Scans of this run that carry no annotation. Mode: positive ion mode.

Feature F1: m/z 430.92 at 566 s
158.96; 17% | 159.01; 9% | 182.89; 12% | 226.95; 100% | 274.15; 11% | 315.17; 10% | 327.18; 10% | 362.93; 28%
394.40; 9% | 429.28; 9%

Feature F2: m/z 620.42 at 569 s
226.96; 7% | 505.36; 8% | 569.33; 8% | 609.92; 10% | 617.42; 19% | 618.32; 10% | 618.43; 13% | 620.31; 8%
620.41; 100% | 620.47; 15%

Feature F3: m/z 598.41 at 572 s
115.82; 9% | 232.63; 9% | 333.19; 9% | 355.12; 9% | 362.93; 11% | 367.19; 11% | 595.38; 10% | 595.91; 9%
595.96; 8% | 598.40; 100%

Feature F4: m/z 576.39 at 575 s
236.15; 5% | 263.12; 5% | 371.10; 14% | 372.11; 10% | 429.79; 5% | 439.14; 5% | 535.36; 9% | 574.41; 6%
576.38; 100% | 576.61; 5%

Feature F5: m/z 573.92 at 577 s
346.79; 55% | 371.10; 100% | 371.14; 70% | 393.29; 59% | 458.24; 55% | 535.36; 76% | 571.05; 68% | 571.38; 62%
573.54; 66% | 573.84; 70%

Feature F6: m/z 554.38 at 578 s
226.95; 10% | 417.25; 6% | 418.88; 6% | 543.37; 7% | 544.39; 8% | 544.89; 6% | 551.63; 7% | 552.39; 9%
554.26; 5% | 554.37; 100%

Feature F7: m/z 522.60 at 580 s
188.11; 4% | 226.95; 9% | 270.32; 5% | 320.86; 6% | 388.84; 5% | 407.27; 4% | 489.31; 4% | 519.30; 4%
520.58; 6% | 522.60; 100%

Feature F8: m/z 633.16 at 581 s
51.30; 11% | 206.50; 12% | 226.95; 65% | 261.83; 11% | 362.93; 23% | 430.92; 33% | 532.35; 12% | 631.43; 17%
633.15; 100% | 633.41; 17%

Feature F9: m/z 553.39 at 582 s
214.16; 9% | 225.87; 7% | 320.18; 7% | 542.39; 7% | 543.89; 8% | 550.62; 21% | 551.34; 10% | 551.63; 10%
553.11; 7% | 553.38; 100%

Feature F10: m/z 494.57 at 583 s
50.16; 2% | 71.29; 2% | 224.03; 2% | 226.95; 6% | 376.20; 2% | 484.24; 2% | 492.55; 3% | 494.31; 2%
494.42; 2% | 494.56; 100%

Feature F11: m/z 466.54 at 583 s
197.38; 4% | 243.29; 4% | 366.93; 5% | 397.22; 4% | 427.25; 3% | 427.32; 5% | 462.97; 4% | 463.78; 4%
466.32; 4% | 466.53; 100%

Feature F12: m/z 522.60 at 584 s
165.09; 6% | 167.08; 6% | 184.89; 9% | 226.95; 6% | 270.32; 8% | 320.87; 6% | 485.35; 6% | 513.37; 6%
520.58; 7% | 522.60; 100%

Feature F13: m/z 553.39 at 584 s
166.59; 11% | 274.95; 10% | 518.34; 14% | 526.93; 10% | 539.49; 8% | 550.62; 18% | 551.33; 13% | 551.39; 9%
551.63; 9% | 553.38; 100%

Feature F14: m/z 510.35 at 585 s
226.95; 5% | 232.13; 6% | 306.89; 8% | 373.71; 6% | 441.33; 7% | 442.12; 5% | 508.58; 100% | 510.34; 54%
510.55; 7% | 510.59; 11%

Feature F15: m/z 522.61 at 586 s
57.08; 4% | 320.86; 7% | 385.18; 4% | 405.30; 4% | 487.34; 3% | 508.51; 4% | 519.82; 3% | 520.58; 7%
522.38; 3% | 522.60; 100%

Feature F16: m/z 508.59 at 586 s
216.92; 8% | 226.95; 9% | 248.08; 8% | 256.27; 9% | 257.30; 8% | 284.29; 8% | 341.21; 8% | 391.20; 9%
433.62; 11% | 508.58; 100%

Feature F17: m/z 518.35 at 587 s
243.95; 66% | 381.19; 59% | 385.18; 55% | 407.28; 69% | 408.28; 53% | 482.28; 55% | 489.34; 59% | 497.45; 63%
516.36; 87% | 518.33; 100%

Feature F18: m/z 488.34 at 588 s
221.15; 8% | 314.26; 10% | 348.17; 8% | 375.21; 8% | 442.89; 8% | 454.79; 9% | 484.93; 8% | 488.26; 8%
488.33; 100% | 488.51; 11%

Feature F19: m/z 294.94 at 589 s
94.38; 48% | 96.41; 56% | 142.12; 43% | 158.96; 88% | 160.13; 42% | 226.16; 43% | 226.95; 100% | 232.93; 42%
293.25; 75% | 295.15; 51%

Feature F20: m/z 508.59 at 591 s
178.91; 5% | 209.11; 5% | 256.26; 4% | 362.35; 4% | 384.73; 5% | 441.29; 5% | 499.35; 5% | 505.35; 5%
508.40; 5% | 508.58; 100%

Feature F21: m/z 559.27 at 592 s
220.94; 7% | 288.93; 10% | 355.11; 100% | 356.12; 39% | 357.11; 11% | 358.11; 6% | 444.19; 31% | 445.19; 20%
559.26; 6% | 559.39; 10%

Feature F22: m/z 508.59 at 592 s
242.28; 9% | 397.22; 7% | 433.32; 8% | 439.17; 6% | 441.33; 8% | 449.80; 6% | 453.41; 7% | 492.55; 7%
508.42; 9% | 508.58; 100%

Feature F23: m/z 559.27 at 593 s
288.92; 4% | 355.11; 100% | 356.11; 31% | 357.11; 13% | 444.19; 55% | 445.19; 19% | 446.19; 11% | 557.36; 4%
559.26; 8% | 559.38; 12%

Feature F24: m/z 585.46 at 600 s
184.88; 10% | 226.95; 12% | 379.18; 9% | 517.14; 12% | 553.38; 17% | 582.40; 100% | 582.64; 10% | 582.90; 57%
583.40; 53% | 585.44; 11%

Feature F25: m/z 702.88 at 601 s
158.96; 15% | 226.95; 69% | 362.92; 22% | 430.91; 100% | 494.57; 15% | 498.91; 27% | 566.89; 19% | 567.89; 11%
633.42; 12% | 698.98; 16%

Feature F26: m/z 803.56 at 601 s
171.01; 3% | 190.02; 3% | 226.95; 7% | 244.66; 3% | 301.14; 5% | 413.27; 100% | 414.27; 35% | 415.26; 10%
498.90; 4% | 665.97; 4%

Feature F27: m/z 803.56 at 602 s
189.02; 2% | 226.95; 1% | 301.14; 10% | 303.14; 1% | 413.15; 1% | 413.27; 100% | 413.33; 2% | 414.27; 29%
415.27; 6% | 431.29; 1%

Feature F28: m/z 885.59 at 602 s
413.26; 28% | 414.28; 11% | 430.92; 6% | 494.57; 44% | 495.30; 100% | 495.57; 28% | 496.30; 30% | 496.57; 12%
497.31; 10% | 885.58; 13%

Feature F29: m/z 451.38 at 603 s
226.95; 6% | 316.20; 6% | 359.27; 7% | 371.16; 11% | 395.92; 6% | 413.06; 8% | 413.27; 100% | 414.27; 9%
449.28; 7% | 451.37; 76%

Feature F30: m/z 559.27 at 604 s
355.11; 100% | 356.11; 27% | 357.11; 7% | 358.11; 1% | 444.18; 32% | 445.19; 15% | 446.19; 4% | 559.26; 5%
559.38; 1%

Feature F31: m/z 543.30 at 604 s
185.13; 3% | 334.14; 6% | 336.94; 3% | 339.13; 100% | 340.14; 30% | 428.21; 26% | 429.21; 7% | 439.22; 6%
543.28; 8% | 543.41; 4%

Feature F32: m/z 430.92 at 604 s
109.10; 18% | 127.11; 12% | 158.96; 26% | 226.95; 100% | 320.87; 11% | 393.37; 18% | 394.38; 10% | 394.77; 13%
429.24; 11% | 431.28; 14%

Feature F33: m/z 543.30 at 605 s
239.09; 2% | 318.16; 3% | 339.14; 100% | 340.14; 17% | 341.14; 3% | 388.85; 3% | 428.21; 27% | 429.21; 8%
430.21; 3% | 543.29; 4%

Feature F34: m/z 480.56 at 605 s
129.96; 7% | 191.18; 6% | 274.76; 6% | 336.13; 7% | 411.11; 6% | 412.99; 8% | 413.27; 11% | 436.98; 6%
480.55; 100% | 480.84; 6%

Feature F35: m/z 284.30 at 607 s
154.16; 1% | 192.88; 1% | 219.99; 1% | 231.76; 1% | 261.91; 1% | 266.29; 1% | 280.82; 1% | 282.28; 1%
284.10; 1% | 284.30; 100%

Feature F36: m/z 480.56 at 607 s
133.10; 11% | 136.05; 10% | 242.30; 9% | 273.95; 12% | 277.14; 9% | 379.08; 10% | 413.27; 17% | 414.28; 12%
480.37; 10% | 480.55; 100%

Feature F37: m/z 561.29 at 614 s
355.11; 100% | 356.11; 35% | 357.11; 11% | 444.19; 33% | 445.19; 16% | 446.19; 6% | 446.23; 2% | 559.27; 2%
559.38; 4% | 559.55; 2%

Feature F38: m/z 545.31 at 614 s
207.57; 7% | 320.88; 7% | 339.13; 100% | 339.19; 7% | 340.14; 38% | 341.14; 16% | 342.14; 8% | 428.21; 21%
429.22; 15% | 545.35; 11%

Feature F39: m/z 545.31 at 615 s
151.11; 7% | 339.14; 100% | 340.14; 23% | 341.13; 17% | 413.19; 17% | 428.21; 28% | 429.22; 9% | 523.35; 8%
543.37; 10% | 545.36; 12%

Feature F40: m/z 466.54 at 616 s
139.11; 6% | 181.19; 5% | 242.28; 7% | 265.97; 6% | 289.89; 7% | 327.22; 5% | 463.30; 6% | 466.42; 7%
466.53; 100% | 466.81; 9%

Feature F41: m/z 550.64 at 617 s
158.96; 7% | 226.95; 18% | 340.14; 16% | 430.21; 13% | 508.55; 8% | 547.36; 11% | 548.84; 11% | 550.39; 7%
550.63; 100% | 550.71; 10%

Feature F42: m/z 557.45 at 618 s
162.94; 5% | 216.92; 9% | 355.11; 100% | 356.11; 11% | 444.18; 61% | 445.19; 6% | 553.89; 8% | 554.88; 8%
555.35; 7% | 557.44; 18%

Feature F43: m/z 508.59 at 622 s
158.96; 6% | 256.26; 6% | 256.30; 9% | 284.30; 10% | 322.86; 6% | 371.16; 6% | 492.55; 5% | 506.56; 7%
508.34; 6% | 508.58; 100%

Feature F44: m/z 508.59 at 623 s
226.95; 4% | 256.26; 7% | 306.90; 6% | 346.43; 2% | 414.78; 3% | 441.30; 6% | 472.78; 2% | 506.57; 5%
508.31; 3% | 508.58; 100%

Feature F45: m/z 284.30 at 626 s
127.15; 6% | 150.00; 6% | 217.10; 7% | 218.11; 8% | 243.87; 6% | 255.39; 7% | 261.91; 7% | 264.20; 7%
266.28; 7% | 284.30; 100%

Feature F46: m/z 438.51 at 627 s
220.17; 19% | 320.23; 13% | 322.87; 16% | 329.25; 13% | 359.45; 16% | 371.16; 16% | 372.16; 14% | 438.23; 14%
438.27; 14% | 438.50; 100%

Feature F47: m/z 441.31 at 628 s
101.00; 4% | 158.97; 6% | 226.95; 7% | 308.90; 4% | 371.16; 6% | 438.27; 4% | 438.50; 19% | 439.51; 9%
441.23; 4% | 441.30; 100%

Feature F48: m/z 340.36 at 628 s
135.01; 6% | 135.12; 8% | 219.67; 6% | 252.47; 7% | 254.24; 5% | 270.62; 6% | 323.29; 5% | 323.85; 6%
338.34; 7% | 340.36; 100%

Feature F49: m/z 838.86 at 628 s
158.96; 13% | 159.97; 11% | 226.95; 100% | 362.93; 17% | 430.91; 12% | 566.90; 13% | 567.90; 10% | 634.87; 24%
702.86; 19% | 704.87; 13%

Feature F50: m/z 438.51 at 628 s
173.09; 17% | 283.08; 17% | 315.16; 33% | 340.36; 31% | 365.24; 19% | 371.16; 39% | 371.91; 18% | 418.43; 18%
438.24; 18% | 438.50; 100%

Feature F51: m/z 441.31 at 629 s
226.95; 7% | 291.26; 5% | 306.89; 5% | 340.08; 5% | 371.16; 10% | 372.16; 5% | 438.50; 25% | 439.28; 8%
439.50; 18% | 441.30; 100%

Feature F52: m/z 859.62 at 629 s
158.96; 12% | 200.96; 12% | 226.95; 42% | 437.18; 9% | 438.50; 10% | 441.30; 100% | 442.30; 40% | 443.30; 13%
522.59; 12% | 556.79; 10%

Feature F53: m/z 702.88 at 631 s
158.97; 24% | 226.95; 69% | 362.93; 36% | 430.91; 100% | 431.91; 28% | 498.90; 15% | 566.88; 14% | 567.91; 12%
634.87; 9% | 699.48; 14%

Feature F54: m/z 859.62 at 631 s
158.96; 11% | 226.95; 21% | 252.87; 6% | 315.16; 6% | 320.86; 6% | 430.92; 6% | 438.50; 11% | 441.30; 100%
442.30; 47% | 443.30; 12%

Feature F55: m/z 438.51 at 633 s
215.25; 3% | 224.42; 3% | 226.96; 4% | 315.16; 3% | 371.16; 6% | 408.50; 3% | 438.29; 4% | 438.37; 3%
438.50; 100% | 438.79; 3%

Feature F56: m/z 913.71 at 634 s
158.97; 12% | 226.95; 17% | 302.22; 11% | 362.92; 17% | 441.30; 100% | 442.30; 29% | 494.56; 97% | 495.38; 32%
495.57; 56% | 496.59; 13%

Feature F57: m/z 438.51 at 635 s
211.21; 2% | 243.30; 2% | 250.31; 2% | 278.55; 2% | 335.35; 2% | 371.17; 3% | 407.23; 2% | 438.36; 3%
438.50; 100% | 438.77; 2%

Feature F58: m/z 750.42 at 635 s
226.95; 9% | 693.35; 6% | 695.35; 6% | 709.38; 100% | 709.49; 5% | 710.38; 64% | 711.38; 53% | 712.38; 15%
713.38; 7% | 746.84; 6%

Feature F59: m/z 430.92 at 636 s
80.87; 7% | 90.97; 7% | 158.97; 15% | 226.95; 100% | 227.95; 10% | 252.87; 10% | 294.94; 7% | 429.29; 6%
429.32; 8% | 431.26; 6%

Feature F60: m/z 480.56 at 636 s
88.01; 6% | 243.28; 6% | 256.30; 9% | 344.13; 6% | 391.92; 7% | 430.92; 7% | 441.29; 60% | 442.30; 14%
478.22; 6% | 480.55; 100%

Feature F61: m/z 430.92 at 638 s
158.96; 20% | 167.75; 4% | 184.42; 4% | 226.95; 100% | 227.95; 7% | 319.00; 4% | 345.87; 4% | 362.93; 5%
388.84; 5% | 429.32; 10%

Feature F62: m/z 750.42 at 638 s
226.95; 6% | 693.34; 5% | 695.35; 4% | 709.38; 100% | 710.38; 64% | 711.38; 50% | 712.38; 20% | 713.39; 4%
748.85; 4% | 750.41; 4%

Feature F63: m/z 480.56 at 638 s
228.23; 8% | 240.27; 10% | 287.17; 10% | 293.81; 11% | 371.16; 10% | 441.30; 75% | 442.30; 33% | 443.29; 9%
480.16; 11% | 480.55; 100%

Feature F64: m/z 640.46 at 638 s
158.96; 8% | 161.01; 9% | 200.95; 8% | 226.95; 21% | 269.12; 9% | 333.31; 11% | 569.33; 9% | 615.40; 9%
638.42; 8% | 640.44; 100%

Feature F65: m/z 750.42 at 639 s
226.95; 6% | 441.30; 3% | 693.35; 4% | 694.35; 2% | 709.38; 100% | 710.38; 41% | 711.38; 50% | 712.38; 20%
713.39; 5% | 750.41; 5%

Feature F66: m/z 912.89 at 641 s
226.95; 15% | 242.92; 10% | 362.93; 11% | 379.90; 11% | 441.29; 29% | 442.30; 17% | 494.57; 100% | 495.56; 26%
496.38; 14% | 910.66; 12%

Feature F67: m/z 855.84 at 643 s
158.97; 17% | 226.95; 59% | 352.89; 12% | 363.16; 13% | 438.51; 62% | 439.50; 12% | 441.30; 100% | 442.30; 26%
851.62; 12% | 853.59; 16%

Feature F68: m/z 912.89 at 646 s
158.96; 13% | 226.95; 28% | 372.17; 10% | 426.04; 11% | 438.51; 12% | 441.29; 14% | 442.30; 17% | 494.57; 100%
495.39; 10% | 495.56; 40%

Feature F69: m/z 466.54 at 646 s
144.95; 6% | 155.11; 7% | 158.96; 10% | 167.15; 7% | 226.95; 17% | 242.29; 6% | 333.20; 6% | 466.32; 15%
466.54; 100% | 466.82; 10%

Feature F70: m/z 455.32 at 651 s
144.98; 6% | 216.90; 6% | 252.88; 13% | 254.28; 6% | 320.80; 6% | 320.87; 10% | 386.17; 7% | 453.35; 8%
455.06; 6% | 455.31; 100%

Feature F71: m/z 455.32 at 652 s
171.01; 4% | 226.95; 6% | 258.65; 4% | 385.17; 6% | 385.24; 4% | 404.46; 4% | 413.26; 5% | 422.31; 6%
453.53; 7% | 455.31; 100%

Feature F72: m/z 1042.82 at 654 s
200.95; 12% | 226.95; 100% | 294.93; 15% | 430.91; 29% | 522.60; 17% | 702.88; 19% | 770.84; 28% | 838.84; 21%
906.82; 16% | 943.42; 12%

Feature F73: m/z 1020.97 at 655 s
158.97; 17% | 226.95; 38% | 344.99; 14% | 429.57; 11% | 494.56; 100% | 495.57; 37% | 508.54; 16% | 775.96; 11%
812.82; 11% | 950.22; 12%

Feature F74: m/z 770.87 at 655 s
158.97; 31% | 226.95; 100% | 362.93; 36% | 417.02; 28% | 430.92; 50% | 473.05; 20% | 498.90; 33% | 566.89; 38%
634.87; 21% | 702.87; 13%

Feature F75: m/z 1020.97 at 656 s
226.95; 30% | 252.88; 8% | 327.89; 8% | 494.56; 100% | 495.57; 44% | 496.56; 18% | 517.53; 8% | 541.81; 7%
861.32; 8% | 940.57; 8%

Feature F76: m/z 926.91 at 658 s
158.96; 21% | 200.95; 12% | 226.95; 33% | 242.92; 11% | 430.90; 15% | 494.56; 100% | 495.57; 43% | 496.57; 11%
787.86; 10% | 855.82; 9%

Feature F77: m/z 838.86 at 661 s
158.96; 32% | 226.95; 100% | 362.92; 19% | 430.91; 32% | 498.90; 13% | 566.89; 42% | 634.87; 17% | 702.86; 44%
770.85; 12% | 838.82; 15%

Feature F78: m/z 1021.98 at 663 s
158.96; 27% | 226.95; 34% | 362.92; 15% | 420.88; 10% | 493.32; 18% | 494.56; 100% | 495.57; 66% | 703.37; 10%
885.81; 10% | 961.74; 9%

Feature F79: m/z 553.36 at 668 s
441.21; 18% | 497.28; 100% | 498.28; 29% | 499.28; 5% | 508.54; 6% | 550.37; 6% | 550.62; 7% | 551.34; 8%
551.63; 9% | 553.39; 10%

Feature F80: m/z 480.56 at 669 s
101.41; 7% | 143.16; 7% | 226.96; 7% | 242.94; 7% | 257.30; 8% | 279.09; 7% | 439.45; 8% | 451.26; 8%
480.27; 8% | 480.55; 100%

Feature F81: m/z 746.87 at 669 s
226.95; 3% | 430.92; 2% | 653.32; 2% | 693.35; 4% | 694.36; 2% | 709.38; 100% | 710.39; 29% | 711.38; 17%
744.85; 3% | 746.84; 4%

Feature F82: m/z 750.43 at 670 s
226.95; 4% | 693.35; 4% | 694.34; 2% | 695.35; 3% | 709.38; 100% | 710.39; 44% | 711.38; 54% | 712.38; 19%
713.39; 4% | 746.84; 2%

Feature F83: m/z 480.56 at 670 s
55.48; 8% | 187.42; 9% | 242.28; 7% | 256.30; 8% | 270.32; 7% | 352.11; 7% | 371.17; 6% | 420.24; 7%
478.29; 8% | 480.55; 100%

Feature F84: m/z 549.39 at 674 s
226.95; 20% | 242.92; 16% | 336.93; 13% | 497.28; 37% | 520.71; 13% | 546.37; 16% | 547.35; 24% | 549.37; 100%
549.46; 14% | 549.58; 25%

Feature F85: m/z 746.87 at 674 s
200.95; 4% | 226.95; 8% | 388.85; 5% | 447.91; 4% | 693.35; 4% | 709.38; 100% | 710.39; 27% | 711.39; 15%
744.83; 4% | 746.84; 13%

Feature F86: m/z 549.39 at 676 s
158.96; 8% | 226.95; 11% | 311.20; 9% | 497.29; 17% | 498.29; 10% | 546.39; 10% | 546.55; 9% | 547.36; 10%
547.60; 9% | 549.37; 100%

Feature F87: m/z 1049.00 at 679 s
158.96; 10% | 226.95; 33% | 242.92; 22% | 362.92; 15% | 494.56; 10% | 507.14; 13% | 522.59; 100% | 523.60; 29%
576.11; 10% | 963.24; 11%

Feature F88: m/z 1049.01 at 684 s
135.00; 7% | 158.96; 11% | 226.95; 25% | 522.60; 100% | 523.60; 32% | 524.60; 20% | 561.10; 7% | 915.27; 8%
915.32; 8% | 983.24; 7%

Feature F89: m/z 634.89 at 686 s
158.96; 39% | 184.38; 10% | 226.95; 100% | 227.95; 13% | 282.32; 10% | 362.93; 64% | 430.91; 77% | 498.90; 13%
631.44; 13% | 633.38; 15%

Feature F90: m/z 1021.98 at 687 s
174.94; 12% | 226.95; 26% | 293.16; 10% | 294.95; 9% | 430.91; 17% | 494.57; 100% | 495.57; 41% | 496.57; 27%
498.89; 12% | 770.86; 11%

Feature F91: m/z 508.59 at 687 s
268.30; 5% | 271.32; 5% | 371.16; 8% | 439.15; 7% | 441.17; 7% | 503.71; 5% | 506.57; 9% | 508.48; 6%
508.58; 100% | 508.65; 5%

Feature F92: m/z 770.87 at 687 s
158.96; 24% | 226.95; 100% | 227.95; 9% | 277.18; 8% | 294.94; 16% | 362.93; 14% | 430.92; 26% | 498.90; 29%
566.89; 23% | 634.88; 13%

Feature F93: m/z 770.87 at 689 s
158.96; 33% | 226.95; 100% | 227.95; 15% | 362.93; 31% | 430.92; 47% | 481.52; 9% | 498.90; 26% | 634.86; 12%
634.90; 12% | 702.85; 13%

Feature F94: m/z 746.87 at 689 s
133.97; 10% | 158.97; 10% | 226.95; 34% | 298.15; 9% | 362.92; 9% | 494.56; 11% | 709.38; 100% | 710.38; 48%
711.38; 16% | 746.85; 20%

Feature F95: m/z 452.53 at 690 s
187.04; 6% | 226.95; 6% | 261.02; 8% | 300.32; 6% | 341.05; 6% | 352.82; 5% | 385.18; 8% | 419.26; 6%
450.24; 8% | 452.52; 100%

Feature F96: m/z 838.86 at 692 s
158.96; 19% | 226.95; 100% | 227.96; 13% | 362.93; 17% | 430.91; 18% | 498.90; 16% | 566.89; 40% | 567.90; 11%
634.87; 22% | 702.86; 23%

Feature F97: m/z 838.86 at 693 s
158.96; 19% | 226.95; 100% | 294.94; 12% | 362.93; 13% | 430.91; 15% | 498.90; 12% | 566.89; 22% | 702.86; 19%
771.85; 8% | 836.62; 9%

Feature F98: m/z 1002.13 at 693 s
226.95; 54% | 294.93; 15% | 323.56; 11% | 362.94; 12% | 430.92; 22% | 494.57; 13% | 522.60; 100% | 523.60; 57%
634.89; 12% | 999.67; 12%

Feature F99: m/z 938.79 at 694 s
158.97; 17% | 226.95; 100% | 362.93; 28% | 430.92; 13% | 465.23; 9% | 498.90; 16% | 566.90; 9% | 634.87; 14%
770.85; 11% | 906.84; 10%

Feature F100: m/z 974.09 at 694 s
158.96; 15% | 226.95; 89% | 362.92; 36% | 430.92; 43% | 494.56; 100% | 495.57; 25% | 566.89; 17% | 770.85; 20%
838.84; 24% | 906.84; 24%

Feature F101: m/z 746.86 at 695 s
200.99; 8% | 226.95; 24% | 301.22; 10% | 362.92; 11% | 498.90; 10% | 709.38; 100% | 710.39; 29% | 711.38; 10%
744.83; 13% | 746.85; 22%

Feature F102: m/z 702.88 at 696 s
158.96; 19% | 226.95; 38% | 294.94; 10% | 362.93; 30% | 430.91; 100% | 432.92; 6% | 498.90; 30% | 566.88; 10%
698.98; 11% | 699.48; 12%

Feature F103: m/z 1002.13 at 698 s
226.95; 70% | 321.86; 11% | 362.92; 14% | 430.90; 11% | 494.57; 13% | 498.89; 14% | 522.60; 100% | 523.60; 56%
524.60; 11% | 702.87; 18%

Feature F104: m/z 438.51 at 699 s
186.22; 8% | 226.96; 11% | 371.16; 35% | 389.23; 8% | 399.22; 8% | 407.22; 7% | 436.36; 9% | 438.29; 9%
438.50; 100% | 438.56; 10%

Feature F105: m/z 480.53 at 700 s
55.52; 4% | 95.09; 5% | 177.12; 5% | 226.95; 5% | 256.26; 22% | 256.30; 5% | 284.30; 6% | 480.22; 5%
480.52; 100% | 480.85; 5%

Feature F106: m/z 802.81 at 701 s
140.14; 10% | 146.12; 10% | 174.03; 10% | 226.95; 100% | 317.85; 10% | 362.93; 15% | 430.91; 43% | 498.90; 21%
566.89; 13% | 598.85; 10%

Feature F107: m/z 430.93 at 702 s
110.81; 3% | 158.96; 19% | 226.95; 100% | 227.95; 14% | 228.96; 3% | 294.94; 5% | 311.30; 4% | 362.93; 6%
363.16; 3% | 429.32; 5%

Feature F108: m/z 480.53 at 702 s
228.23; 8% | 239.28; 4% | 243.95; 3% | 256.26; 14% | 312.33; 4% | 313.11; 4% | 442.30; 4% | 477.33; 3%
477.51; 3% | 480.52; 100%

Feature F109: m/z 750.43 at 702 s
158.96; 13% | 226.95; 24% | 243.94; 12% | 522.60; 14% | 709.38; 100% | 710.38; 50% | 711.38; 68% | 712.39; 32%
746.85; 17% | 747.86; 24%

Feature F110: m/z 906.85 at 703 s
158.96; 20% | 226.95; 100% | 362.93; 25% | 430.91; 45% | 498.91; 17% | 566.89; 11% | 634.87; 60% | 702.87; 18%
770.85; 41% | 838.84; 16%

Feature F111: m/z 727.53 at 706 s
158.96; 10% | 226.95; 18% | 362.93; 5% | 592.81; 5% | 660.81; 7% | 685.44; 23% | 686.44; 27% | 725.54; 7%
727.51; 100% | 727.83; 5%

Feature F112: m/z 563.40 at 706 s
120.47; 13% | 158.96; 33% | 226.95; 100% | 294.94; 27% | 362.93; 63% | 430.92; 19% | 506.58; 10% | 510.57; 12%
561.39; 20% | 563.39; 25%

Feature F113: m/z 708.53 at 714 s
439.20; 31% | 495.27; 89% | 496.27; 53% | 551.33; 54% | 552.33; 23% | 607.39; 25% | 663.45; 74% | 664.46; 40%
665.46; 11% | 708.51; 100%

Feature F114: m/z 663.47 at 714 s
383.14; 17% | 439.20; 75% | 440.21; 30% | 495.27; 100% | 496.27; 29% | 497.27; 12% | 552.33; 14% | 607.39; 37%
608.39; 21% | 663.45; 93%

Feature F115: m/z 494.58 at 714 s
187.48; 2% | 226.95; 14% | 242.28; 4% | 243.30; 2% | 256.26; 2% | 270.31; 3% | 294.94; 3% | 362.92; 6%
425.14; 2% | 494.57; 100%

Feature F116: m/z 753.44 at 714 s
158.97; 6% | 685.44; 100% | 686.44; 44% | 687.44; 11% | 709.38; 11% | 710.38; 6% | 711.38; 6% | 712.39; 3%
727.46; 3% | 753.43; 11%

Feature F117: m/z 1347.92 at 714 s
226.96; 2% | 498.90; 2% | 685.44; 100% | 686.44; 40% | 687.44; 11% | 688.44; 1% | 703.46; 1% | 726.46; 2%
1042.79; 1% | 1347.89; 8%

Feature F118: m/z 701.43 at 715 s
158.96; 40% | 226.95; 71% | 294.94; 12% | 362.93; 15% | 430.91; 81% | 498.90; 18% | 566.88; 20% | 634.88; 11%
698.98; 22% | 701.41; 100%

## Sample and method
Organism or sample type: Cyanobacteria
Instrument: maXis
Preparation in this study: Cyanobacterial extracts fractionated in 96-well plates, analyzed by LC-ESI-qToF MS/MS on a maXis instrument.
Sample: method: LC-ESI-qToF MS/MS, maXis
Title: Cyanobacteria
MassIVE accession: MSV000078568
